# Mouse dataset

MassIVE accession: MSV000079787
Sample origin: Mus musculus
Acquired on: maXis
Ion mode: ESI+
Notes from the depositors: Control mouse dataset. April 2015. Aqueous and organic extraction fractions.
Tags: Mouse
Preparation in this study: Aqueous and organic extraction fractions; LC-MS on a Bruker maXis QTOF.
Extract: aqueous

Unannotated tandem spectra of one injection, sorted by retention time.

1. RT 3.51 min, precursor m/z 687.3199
[
[110.071,37]
[129.066,43]
[130.049,32]
[136.077,58]
[148.060,83]
[155.081,37]
[157.134,41]
[173.128,36]
[183.148,54]
[185.129,45]
[197.128,27]
[211.144,28]
[215.138,47]
[217.080,31]
[226.119,43]
[235.098,27]
[239.109,29]
[244.164,32]
[258.106,43]
[261.143,100]
[272.130,30]
[314.167,30]
[329.153,42]
[337.196,47]
[421.691,34]
[445.222,63]
[465.251,40]
[493.251,52]
[509.212,35]
[521.733,70]
[522.234,74]
[557.255,37]
[557.752,33]
[622.293,53]
[684.829,27]
[685.453,28]
]

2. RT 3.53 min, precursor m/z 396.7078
[
[104.052,59]
[106.045,19]
[110.071,90]
[120.080,44]
[129.101,100]
[130.088,37]
[136.075,30]
[143.117,95]
[144.121,19]
[147.112,56]
[156.078,19]
[157.099,18]
[159.091,21]
[169.097,37]
[171.111,83]
[175.119,23]
[177.101,19]
[183.110,24]
[183.153,19]
[186.123,86]
[189.067,19]
[192.080,18]
[195.111,22]
[203.117,24]
[214.118,27]
[226.153,50]
[228.133,19]
[250.107,18]
[278.152,70]
[279.153,21]
[285.153,70]
[286.154,38]
[294.178,20]
[303.142,23]
[304.157,23]
[384.223,20]
]

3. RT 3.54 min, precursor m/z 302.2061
[
[110.073,39]
[116.066,23]
[120.080,15]
[129.102,33]
[130.086,37]
[132.099,44]
[133.109,17]
[135.926,15]
[136.076,23]
[141.069,14]
[143.117,100]
[144.081,26]
[151.040,19]
[155.076,20]
[167.789,18]
[171.113,44]
[173.127,21]
[175.116,56]
[181.069,15]
[183.111,28]
[188.074,15]
[189.122,45]
[191.088,20]
[199.052,25]
[200.050,15]
[201.122,34]
[207.089,15]
[212.089,22]
[213.092,18]
[224.042,15]
[226.052,19]
[231.072,15]
[236.049,15]
[245.193,15]
[278.017,16]
[294.109,15]
]

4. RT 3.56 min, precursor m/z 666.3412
[
[110.073,58]
[115.087,52]
[120.079,56]
[129.102,45]
[136.073,42]
[143.082,55]
[157.131,33]
[158.094,38]
[171.110,33]
[175.119,71]
[185.127,54]
[186.088,31]
[187.070,33]
[197.127,30]
[215.137,79]
[228.137,28]
[229.125,35]
[230.111,29]
[243.131,100]
[246.156,57]
[256.164,70]
[288.121,49]
[300.157,29]
[342.158,30]
[343.193,31]
[375.195,35]
[385.206,49]
[405.182,28]
[430.190,30]
[454.232,30]
[459.226,30]
[476.240,49]
[525.266,36]
[605.286,49]
[606.294,35]
[622.035,26]
]

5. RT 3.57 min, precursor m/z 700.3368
[
[129.102,8]
[136.075,7]
[155.081,8]
[157.133,7]
[159.112,100]
[160.115,7]
[175.118,18]
[187.106,52]
[199.108,11]
[201.124,11]
[227.068,10]
[227.174,9]
[229.117,9]
[242.147,9]
[245.076,20]
[258.142,9]
[268.164,8]
[279.128,8]
[284.122,7]
[298.139,9]
[316.151,15]
[341.188,7]
[342.170,11]
[359.204,68]
[360.209,13]
[427.179,7]
[428.711,16]
[431.178,39]
[432.182,7]
[439.225,6]
[474.236,9]
[498.217,6]
[526.237,10]
[544.257,14]
[630.323,16]
[631.315,7]
]

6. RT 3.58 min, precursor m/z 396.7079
[
[110.072,100]
[113.073,20]
[119.048,22]
[120.081,67]
[129.101,95]
[130.085,32]
[136.077,26]
[141.105,30]
[143.118,85]
[156.075,41]
[156.100,20]
[158.095,20]
[166.059,21]
[169.097,23]
[171.113,41]
[173.132,29]
[175.120,22]
[183.149,25]
[185.167,26]
[186.124,51]
[195.111,21]
[197.126,34]
[201.122,31]
[209.104,34]
[225.116,21]
[226.151,23]
[239.110,25]
[243.134,21]
[255.142,21]
[278.151,23]
[283.135,21]
[285.155,37]
[292.172,23]
[294.180,40]
[367.140,23]
[391.236,28]
]

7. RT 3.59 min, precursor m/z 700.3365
[
[110.072,12]
[129.101,18]
[159.113,81]
[169.133,14]
[175.118,10]
[185.092,15]
[187.107,53]
[197.127,9]
[201.122,13]
[227.064,10]
[227.103,9]
[227.176,9]
[230.109,10]
[240.143,10]
[245.078,30]
[268.161,10]
[284.126,15]
[299.137,13]
[311.181,11]
[316.148,21]
[342.177,14]
[344.148,11]
[359.201,100]
[360.205,17]
[397.206,10]
[413.166,9]
[428.709,32]
[431.175,32]
[474.235,9]
[485.249,15]
[498.226,11]
[516.264,10]
[526.252,14]
[544.268,9]
[630.317,10]
[698.371,12]
]

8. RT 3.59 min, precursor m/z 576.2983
[
[110.071,19]
[119.049,8]
[129.102,14]
[136.076,100]
[137.078,14]
[147.043,7]
[169.098,6]
[173.091,7]
[173.128,29]
[186.125,6]
[187.070,8]
[187.105,6]
[197.125,8]
[201.121,17]
[204.132,21]
[212.101,7]
[215.139,24]
[217.079,6]
[225.122,6]
[226.116,8]
[230.115,8]
[231.098,6]
[242.150,7]
[243.134,12]
[259.093,8]
[265.117,41]
[266.117,8]
[275.170,19]
[293.114,27]
[294.118,7]
[319.141,8]
[325.191,7]
[343.197,6]
[388.251,10]
[422.153,9]
[489.298,11]
]

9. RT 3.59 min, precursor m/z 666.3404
[
[110.070,70]
[115.087,51]
[129.102,65]
[136.076,59]
[143.078,61]
[147.109,48]
[150.057,30]
[155.082,33]
[157.132,32]
[167.081,33]
[171.113,61]
[173.093,42]
[175.120,70]
[185.126,35]
[198.085,32]
[201.086,34]
[201.120,36]
[211.142,31]
[215.137,100]
[217.080,35]
[243.131,56]
[244.128,33]
[256.168,98]
[263.135,30]
[266.189,33]
[269.154,31]
[284.195,41]
[300.154,40]
[314.174,33]
[329.179,32]
[383.226,37]
[385.207,30]
[386.201,34]
[663.368,45]
[663.888,30]
[664.386,44]
]

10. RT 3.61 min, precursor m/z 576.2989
[
[110.072,12]
[120.080,12]
[129.102,16]
[136.076,100]
[137.078,15]
[147.112,7]
[173.092,9]
[173.128,18]
[185.128,8]
[195.076,9]
[200.137,9]
[201.122,9]
[202.086,12]
[204.133,14]
[213.085,8]
[214.116,8]
[215.139,13]
[226.117,7]
[230.113,8]
[241.078,9]
[243.131,11]
[246.092,9]
[246.180,10]
[247.106,20]
[258.107,8]
[258.142,7]
[259.093,10]
[265.119,30]
[266.119,9]
[275.102,7]
[275.171,12]
[293.115,13]
[325.188,8]
[360.226,9]
[388.254,9]
[491.260,8]
]

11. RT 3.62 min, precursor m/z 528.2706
[
[102.055,26]
[110.071,61]
[120.082,28]
[129.103,42]
[133.061,40]
[136.076,51]
[143.118,25]
[147.114,30]
[159.077,26]
[164.117,28]
[169.131,51]
[171.073,25]
[171.113,40]
[175.118,26]
[183.149,36]
[185.164,34]
[187.107,30]
[187.144,100]
[189.087,38]
[197.130,34]
[201.122,32]
[203.061,45]
[209.140,84]
[213.159,25]
[215.137,35]
[217.079,25]
[220.092,33]
[231.101,27]
[237.131,43]
[310.207,26]
[316.183,24]
[325.187,25]
[332.206,40]
[384.235,33]
[425.237,31]
[522.298,26]
]

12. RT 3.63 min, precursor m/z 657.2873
[
[110.072,34]
[120.080,34]
[129.102,30]
[130.047,22]
[136.076,50]
[155.081,62]
[157.099,33]
[169.132,27]
[171.074,24]
[177.101,27]
[182.080,22]
[185.095,60]
[187.142,24]
[200.100,24]
[207.110,32]
[215.137,40]
[216.096,44]
[224.101,29]
[227.101,30]
[229.121,23]
[242.112,100]
[243.114,27]
[244.096,22]
[252.132,22]
[274.152,25]
[292.127,23]
[302.150,45]
[361.186,47]
[363.166,25]
[371.172,24]
[372.178,28]
[389.185,41]
[431.177,24]
[476.218,29]
[603.310,24]
[657.290,36]
]

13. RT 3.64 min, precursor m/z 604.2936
[
[102.057,13]
[110.071,11]
[120.080,18]
[129.103,22]
[147.112,18]
[157.133,99]
[158.136,12]
[159.087,16]
[159.113,16]
[173.126,13]
[175.117,10]
[183.148,12]
[185.057,11]
[185.093,15]
[185.127,100]
[185.165,31]
[186.091,13]
[186.128,12]
[197.127,12]
[200.141,12]
[201.122,21]
[213.157,12]
[215.139,20]
[219.147,10]
[229.116,19]
[230.077,13]
[243.110,11]
[250.120,16]
[284.196,25]
[287.095,11]
[438.182,30]
[440.181,12]
[525.221,16]
[579.290,10]
[582.241,13]
[602.314,10]
]

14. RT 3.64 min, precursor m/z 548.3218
[
[110.071,16]
[129.102,24]
[136.077,16]
[143.119,10]
[147.113,18]
[155.081,17]
[159.091,11]
[169.095,15]
[173.092,14]
[183.147,24]
[185.093,11]
[187.144,14]
[199.179,100]
[200.185,11]
[201.120,11]
[203.103,29]
[211.144,25]
[212.102,10]
[213.087,10]
[215.137,19]
[226.119,10]
[226.155,13]
[227.175,33]
[231.097,25]
[244.165,63]
[245.169,13]
[282.181,9]
[297.189,13]
[302.136,10]
[310.209,11]
[313.184,18]
[325.185,40]
[341.180,14]
[358.207,22]
[396.222,19]
[539.806,10]
]

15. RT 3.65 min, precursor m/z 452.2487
[
[102.057,33]
[110.071,50]
[120.080,90]
[127.085,21]
[129.103,54]
[130.050,29]
[132.079,26]
[136.075,41]
[147.043,37]
[147.112,28]
[152.104,24]
[155.117,22]
[157.099,27]
[159.091,100]
[161.091,26]
[171.077,22]
[173.126,25]
[175.118,44]
[183.112,24]
[187.090,22]
[189.087,41]
[197.128,43]
[199.075,29]
[207.106,35]
[215.137,38]
[216.098,27]
[226.082,35]
[240.131,20]
[243.132,27]
[244.092,50]
[248.158,43]
[255.147,31]
[288.130,25]
[316.128,21]
[357.170,22]
[430.172,37]
]

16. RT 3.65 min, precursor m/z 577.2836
[
[104.052,9]
[110.071,11]
[119.052,9]
[120.080,21]
[129.069,9]
[129.101,25]
[136.076,100]
[137.078,11]
[147.113,11]
[155.083,12]
[167.082,10]
[173.128,16]
[183.148,10]
[185.091,13]
[187.070,15]
[195.076,11]
[202.086,16]
[204.133,14]
[212.101,12]
[213.089,15]
[215.138,32]
[216.100,9]
[216.137,9]
[217.082,11]
[226.115,8]
[230.108,18]
[243.134,13]
[244.128,12]
[247.106,9]
[258.105,10]
[265.118,40]
[275.171,9]
[293.113,16]
[343.193,14]
[360.217,9]
[491.273,10]
]

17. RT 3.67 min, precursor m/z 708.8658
[
[102.055,15]
[129.101,12]
[147.113,10]
[155.085,12]
[159.113,100]
[160.115,13]
[171.074,12]
[173.129,16]
[187.108,59]
[197.129,12]
[201.123,25]
[215.139,15]
[217.082,10]
[226.081,10]
[226.116,13]
[229.120,16]
[243.111,10]
[243.134,12]
[263.137,9]
[284.160,16]
[285.165,9]
[286.140,11]
[302.177,9]
[313.182,10]
[316.150,45]
[317.149,10]
[330.161,10]
[349.148,12]
[369.176,22]
[402.248,12]
[415.222,12]
[446.271,11]
[482.268,13]
[602.342,10]
[699.400,30]
[700.410,18]
]

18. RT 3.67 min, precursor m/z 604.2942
[
[104.051,18]
[110.071,40]
[129.101,38]
[136.076,14]
[143.120,19]
[147.112,26]
[155.080,22]
[157.133,78]
[158.099,14]
[159.089,23]
[173.128,19]
[183.148,21]
[185.127,100]
[185.165,24]
[186.082,14]
[186.132,15]
[187.106,14]
[187.144,15]
[197.129,19]
[200.142,24]
[201.121,32]
[213.086,17]
[213.160,21]
[215.139,44]
[216.145,16]
[229.113,26]
[230.115,15]
[231.094,14]
[250.123,32]
[256.125,16]
[284.197,36]
[292.146,14]
[316.178,17]
[396.116,17]
[438.182,21]
[582.233,16]
]

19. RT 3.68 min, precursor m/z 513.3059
[
[110.071,43]
[120.082,76]
[129.068,48]
[129.102,42]
[136.076,100]
[141.102,36]
[143.119,62]
[147.076,44]
[147.112,42]
[157.100,37]
[158.093,37]
[159.113,79]
[169.132,76]
[171.112,56]
[173.131,35]
[175.116,87]
[183.113,36]
[183.148,94]
[185.092,39]
[185.126,30]
[185.163,54]
[197.129,38]
[199.178,46]
[200.138,39]
[201.123,55]
[215.139,57]
[217.084,45]
[228.134,78]
[240.136,53]
[245.127,33]
[254.154,30]
[258.106,36]
[285.136,32]
[302.170,45]
[411.234,55]
[428.261,55]
]

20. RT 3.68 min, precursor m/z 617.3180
[
[120.081,74]
[129.103,34]
[143.116,29]
[147.112,39]
[155.081,29]
[159.080,25]
[171.076,30]
[171.113,41]
[173.128,26]
[175.116,29]
[183.114,26]
[195.113,27]
[200.101,27]
[201.122,100]
[216.097,28]
[225.163,25]
[252.136,28]
[255.106,66]
[269.159,25]
[273.118,63]
[297.150,30]
[309.159,30]
[315.160,45]
[340.195,40]
[341.180,36]
[343.160,34]
[358.207,52]
[368.193,38]
[369.209,33]
[372.189,65]
[373.151,26]
[386.201,50]
[387.197,27]
[457.277,45]
[467.257,38]
[485.269,52]
]

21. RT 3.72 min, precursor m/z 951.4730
[
[120.081,4]
[145.059,2]
[147.114,3]
[187.078,2]
[218.148,7]
[235.109,2]
[241.080,4]
[259.092,4]
[302.135,6]
[306.143,2]
[330.128,29]
[334.181,2]
[365.216,10]
[366.221,2]
[383.154,2]
[401.167,43]
[402.170,6]
[403.167,2]
[405.205,3]
[452.251,14]
[453.251,7]
[500.236,11]
[501.232,4]
[551.314,5]
[569.256,10]
[587.266,7]
[622.360,2]
[693.389,3]
[694.377,2]
[716.313,5]
[717.335,3]
[773.349,2]
[933.466,3]
[948.464,3]
[949.475,3]
[951.475,100]
]

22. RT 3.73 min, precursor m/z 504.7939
[
[103.054,22]
[110.071,100]
[120.081,58]
[129.104,55]
[130.084,19]
[136.075,54]
[147.113,33]
[155.082,23]
[159.091,52]
[171.110,24]
[173.128,21]
[183.112,32]
[183.147,18]
[185.125,18]
[187.106,44]
[198.084,17]
[199.071,19]
[199.179,58]
[200.139,24]
[201.124,43]
[209.100,30]
[215.139,26]
[217.135,34]
[221.100,28]
[226.124,20]
[227.174,46]
[228.135,29]
[231.096,23]
[242.150,25]
[244.128,25]
[249.097,49]
[257.125,18]
[259.096,25]
[266.126,21]
[314.143,35]
[333.189,18]
]

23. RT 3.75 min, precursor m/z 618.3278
[
[120.080,21]
[129.102,33]
[130.086,13]
[136.076,27]
[147.113,25]
[157.134,92]
[158.135,17]
[173.128,59]
[183.111,14]
[185.127,49]
[201.122,35]
[215.136,14]
[226.155,17]
[244.095,13]
[244.164,100]
[245.076,24]
[245.166,15]
[265.120,24]
[268.163,29]
[286.173,19]
[290.928,12]
[328.114,25]
[343.233,18]
[346.126,31]
[351.957,12]
[393.966,23]
[413.975,13]
[415.973,15]
[455.991,19]
[475.996,23]
[477.995,37]
[509.180,12]
[540.004,81]
[558.013,27]
[580.257,13]
[608.263,18]
]

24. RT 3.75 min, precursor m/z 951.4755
[
[129.101,3]
[130.086,4]
[136.077,4]
[147.113,6]
[187.104,3]
[218.147,7]
[259.089,4]
[302.138,8]
[330.129,27]
[331.129,8]
[341.176,4]
[365.216,12]
[401.165,43]
[402.173,10]
[452.247,20]
[453.252,6]
[470.184,3]
[500.237,20]
[501.231,6]
[501.260,4]
[522.220,3]
[540.182,3]
[551.312,4]
[569.252,10]
[587.263,7]
[588.272,3]
[637.302,3]
[693.386,4]
[694.404,3]
[702.356,3]
[772.284,3]
[820.375,4]
[948.455,5]
[949.398,5]
[949.466,7]
[951.475,100]
]

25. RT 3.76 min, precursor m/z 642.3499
[
[102.056,31]
[110.071,59]
[115.090,24]
[129.102,47]
[136.074,36]
[137.077,33]
[155.092,24]
[157.131,24]
[159.112,38]
[169.096,44]
[171.076,34]
[183.148,31]
[185.163,29]
[186.087,30]
[187.106,49]
[187.142,36]
[197.091,100]
[212.104,36]
[213.089,24]
[215.101,43]
[228.097,24]
[238.116,26]
[243.130,27]
[249.117,26]
[279.133,26]
[285.120,24]
[299.163,32]
[328.213,28]
[332.180,26]
[353.146,27]
[371.156,55]
[433.241,31]
[434.236,24]
[470.219,26]
[571.303,24]
[642.347,38]
]

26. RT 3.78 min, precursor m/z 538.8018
[
[110.072,35]
[120.080,22]
[129.102,32]
[130.086,16]
[136.076,30]
[147.112,23]
[156.076,13]
[157.097,13]
[175.119,14]
[183.147,21]
[185.165,89]
[186.166,15]
[199.107,53]
[199.179,13]
[201.121,25]
[209.105,19]
[211.144,14]
[213.160,100]
[214.160,15]
[216.097,25]
[227.101,44]
[239.115,16]
[242.153,15]
[248.159,13]
[265.119,19]
[267.107,18]
[278.113,13]
[305.180,14]
[311.130,19]
[362.199,32]
[376.181,33]
[376.687,14]
[413.215,13]
[484.250,13]
[525.266,32]
[526.274,13]
]

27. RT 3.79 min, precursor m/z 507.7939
[
[104.053,30]
[110.071,79]
[120.082,79]
[127.087,30]
[129.100,100]
[130.049,28]
[130.086,38]
[131.118,70]
[136.075,63]
[147.112,76]
[155.080,51]
[159.090,55]
[173.092,54]
[173.126,42]
[185.127,31]
[187.107,60]
[197.128,43]
[199.181,36]
[200.139,34]
[201.088,78]
[201.123,34]
[215.138,47]
[217.135,55]
[225.123,39]
[226.117,34]
[227.101,32]
[231.100,40]
[243.130,54]
[244.140,32]
[258.144,34]
[260.197,34]
[261.153,32]
[279.133,29]
[296.160,33]
[331.234,38]
[460.278,35]
]

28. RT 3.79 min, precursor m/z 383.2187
[
[104.053,34]
[110.072,42]
[120.080,100]
[129.065,24]
[129.102,75]
[130.062,17]
[130.087,37]
[136.075,23]
[137.074,23]
[138.057,21]
[143.115,17]
[147.114,49]
[149.074,36]
[159.090,22]
[164.067,17]
[169.133,32]
[170.062,25]
[173.125,22]
[183.150,17]
[197.125,33]
[203.091,17]
[214.154,43]
[219.148,29]
[231.096,17]
[233.165,21]
[242.152,35]
[243.079,18]
[244.164,25]
[253.159,18]
[255.086,19]
[260.109,24]
[261.160,36]
[264.102,17]
[291.136,22]
[323.149,17]
[335.163,17]
]

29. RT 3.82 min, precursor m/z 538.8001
[
[110.070,58]
[120.080,73]
[129.102,30]
[136.076,58]
[147.113,28]
[155.082,35]
[158.088,22]
[171.074,22]
[173.091,22]
[173.127,21]
[175.116,30]
[185.164,100]
[186.120,19]
[186.166,22]
[187.106,21]
[187.144,25]
[189.085,19]
[199.071,19]
[199.108,35]
[199.180,20]
[203.136,26]
[209.100,24]
[213.081,31]
[213.160,74]
[215.138,47]
[227.102,69]
[239.112,23]
[248.161,23]
[258.144,22]
[267.114,24]
[305.182,23]
[329.146,19]
[362.200,36]
[390.157,19]
[525.265,35]
[526.267,20]
]

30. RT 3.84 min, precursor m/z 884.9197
[
[173.056,21]
[187.075,7]
[200.139,8]
[201.117,10]
[233.126,9]
[256.087,11]
[274.101,11]
[284.086,11]
[286.136,11]
[302.097,100]
[303.101,21]
[355.159,10]
[373.174,8]
[383.199,7]
[387.182,9]
[390.212,9]
[401.167,50]
[402.163,12]
[472.246,9]
[479.209,15]
[497.279,8]
[500.155,10]
[500.231,16]
[626.318,8]
[694.366,8]
[753.381,9]
[761.827,10]
[762.368,8]
[819.371,10]
[819.872,14]
[820.359,8]
[851.402,8]
[880.895,8]
[881.449,9]
[882.427,9]
[883.406,9]
]

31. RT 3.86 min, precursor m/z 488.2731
[
[110.071,54]
[120.079,62]
[129.066,22]
[129.101,58]
[130.086,22]
[136.075,100]
[137.082,28]
[143.117,62]
[147.113,29]
[155.082,25]
[155.119,24]
[158.090,28]
[169.092,24]
[173.128,35]
[175.120,50]
[183.149,24]
[185.128,25]
[187.102,22]
[197.127,26]
[201.125,51]
[203.115,24]
[207.113,25]
[211.143,34]
[213.087,22]
[215.139,25]
[217.141,25]
[226.118,26]
[235.119,21]
[240.135,26]
[244.091,44]
[244.161,34]
[265.123,32]
[357.178,23]
[428.248,24]
[431.736,53]
[454.228,32]
]

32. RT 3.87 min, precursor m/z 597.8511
[
[110.073,21]
[126.056,30]
[129.100,25]
[136.075,63]
[167.119,17]
[169.095,30]
[173.130,29]
[175.119,16]
[183.147,37]
[186.123,19]
[187.107,68]
[187.142,18]
[195.112,37]
[200.140,74]
[201.122,38]
[211.144,34]
[215.139,23]
[228.130,31]
[234.142,17]
[244.127,17]
[248.156,19]
[282.170,33]
[300.152,16]
[325.186,49]
[330.695,44]
[331.196,26]
[369.224,23]
[379.219,100]
[379.722,66]
[413.210,21]
[449.247,24]
[466.276,38]
[492.289,26]
[498.285,17]
[563.328,56]
[564.326,16]
]

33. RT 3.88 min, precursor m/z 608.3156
[
[110.070,24]
[120.080,41]
[127.085,15]
[129.102,23]
[130.087,16]
[136.074,21]
[147.112,24]
[155.082,22]
[183.147,39]
[185.130,14]
[185.164,17]
[186.087,16]
[187.107,13]
[201.086,15]
[201.124,26]
[211.145,30]
[213.090,20]
[226.151,14]
[227.102,17]
[229.115,13]
[231.113,41]
[244.164,100]
[245.169,17]
[249.122,66]
[250.124,18]
[259.106,27]
[276.131,14]
[277.117,14]
[355.197,20]
[387.168,16]
[406.229,20]
[439.257,20]
[484.246,14]
[502.249,22]
[568.297,16]
[601.318,15]
]

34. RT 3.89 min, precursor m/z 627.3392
[
[110.073,16]
[120.082,15]
[127.085,17]
[130.049,14]
[136.076,46]
[155.084,17]
[159.078,19]
[173.097,17]
[173.128,19]
[175.117,35]
[183.148,22]
[187.107,17]
[189.083,14]
[200.137,17]
[201.124,32]
[212.103,25]
[213.087,22]
[215.104,15]
[215.138,97]
[217.125,14]
[226.118,22]
[226.152,17]
[241.081,17]
[243.134,100]
[244.136,21]
[244.165,36]
[286.134,14]
[300.155,21]
[329.146,14]
[345.220,15]
[399.236,28]
[440.220,15]
[473.285,30]
[534.303,15]
[564.263,14]
[624.034,19]
]

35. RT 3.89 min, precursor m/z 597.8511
[
[110.072,31]
[120.080,26]
[127.086,45]
[129.103,39]
[136.075,47]
[141.064,32]
[141.102,34]
[147.114,24]
[155.081,30]
[169.097,33]
[169.134,37]
[173.127,26]
[183.148,39]
[187.108,100]
[197.129,29]
[200.139,58]
[201.122,45]
[211.144,31]
[217.081,33]
[226.117,26]
[240.097,26]
[245.075,38]
[248.159,56]
[282.169,32]
[284.156,27]
[325.185,36]
[330.163,26]
[371.227,25]
[379.220,76]
[379.719,39]
[413.203,34]
[466.274,25]
[492.292,85]
[492.794,37]
[520.802,24]
[563.328,30]
]

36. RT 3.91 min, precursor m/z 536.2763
[
[110.071,100]
[120.080,38]
[129.102,43]
[130.085,53]
[136.075,53]
[143.117,19]
[147.114,33]
[157.133,16]
[159.078,24]
[171.113,21]
[172.109,17]
[173.127,26]
[174.131,18]
[175.119,25]
[185.090,24]
[185.164,24]
[199.069,18]
[201.123,40]
[207.114,17]
[209.097,17]
[213.089,39]
[213.160,30]
[215.136,17]
[227.100,25]
[237.131,21]
[239.112,24]
[241.083,18]
[249.098,17]
[250.122,25]
[267.110,72]
[288.203,19]
[338.180,19]
[362.183,21]
[380.194,21]
[467.221,35]
[536.281,24]
]

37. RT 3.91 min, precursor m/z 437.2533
[
[110.073,6]
[119.047,6]
[120.080,18]
[129.066,6]
[129.102,22]
[130.085,8]
[136.075,8]
[138.091,5]
[141.103,8]
[147.044,41]
[147.114,9]
[156.103,25]
[173.128,10]
[175.119,5]
[183.114,12]
[184.098,9]
[186.124,8]
[198.086,11]
[201.122,100]
[202.125,8]
[204.101,30]
[204.134,28]
[205.135,5]
[216.099,12]
[229.115,12]
[230.123,5]
[240.132,6]
[258.145,7]
[275.176,8]
[283.175,15]
[292.201,20]
[301.188,7]
[311.169,8]
[317.218,14]
[318.213,5]
[329.179,14]
]

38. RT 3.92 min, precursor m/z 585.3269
[
[110.072,22]
[120.080,45]
[129.102,100]
[136.076,32]
[155.079,21]
[158.093,17]
[159.097,17]
[169.096,26]
[173.127,25]
[175.120,22]
[181.095,20]
[185.055,30]
[185.092,20]
[186.091,18]
[195.039,21]
[197.128,18]
[199.104,19]
[201.121,28]
[202.081,19]
[212.064,26]
[213.051,18]
[213.085,17]
[215.139,23]
[226.120,29]
[229.152,33]
[230.077,76]
[230.151,40]
[231.077,25]
[231.155,18]
[258.108,21]
[298.140,18]
[300.189,31]
[357.212,23]
[372.177,18]
[492.772,21]
[583.794,19]
]

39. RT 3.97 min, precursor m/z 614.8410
[
[116.070,34]
[120.080,36]
[127.086,67]
[129.102,78]
[136.076,64]
[147.111,32]
[155.080,100]
[161.092,67]
[169.133,77]
[171.076,53]
[172.078,28]
[175.122,33]
[183.149,30]
[189.089,61]
[197.128,30]
[200.140,28]
[201.123,39]
[212.103,40]
[213.087,30]
[215.138,77]
[217.083,60]
[228.097,51]
[240.132,28]
[248.159,57]
[284.156,32]
[330.167,36]
[345.220,41]
[385.207,34]
[413.203,43]
[443.768,36]
[492.291,88]
[492.791,48]
[493.286,31]
[520.804,49]
[521.266,32]
[526.284,67]
]

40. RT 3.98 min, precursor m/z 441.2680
[
[110.071,42]
[116.068,15]
[120.081,94]
[121.086,19]
[129.102,100]
[130.065,23]
[136.077,31]
[141.102,23]
[147.042,44]
[147.114,27]
[148.050,16]
[157.131,16]
[159.092,35]
[170.061,17]
[175.120,20]
[182.076,20]
[183.147,16]
[185.091,26]
[185.163,15]
[197.131,19]
[199.068,16]
[200.138,24]
[201.122,26]
[205.104,21]
[215.134,30]
[226.114,17]
[229.153,36]
[233.161,41]
[234.118,14]
[258.107,16]
[272.172,19]
[276.135,15]
[298.177,21]
[310.148,15]
[382.209,18]
[423.214,15]
]
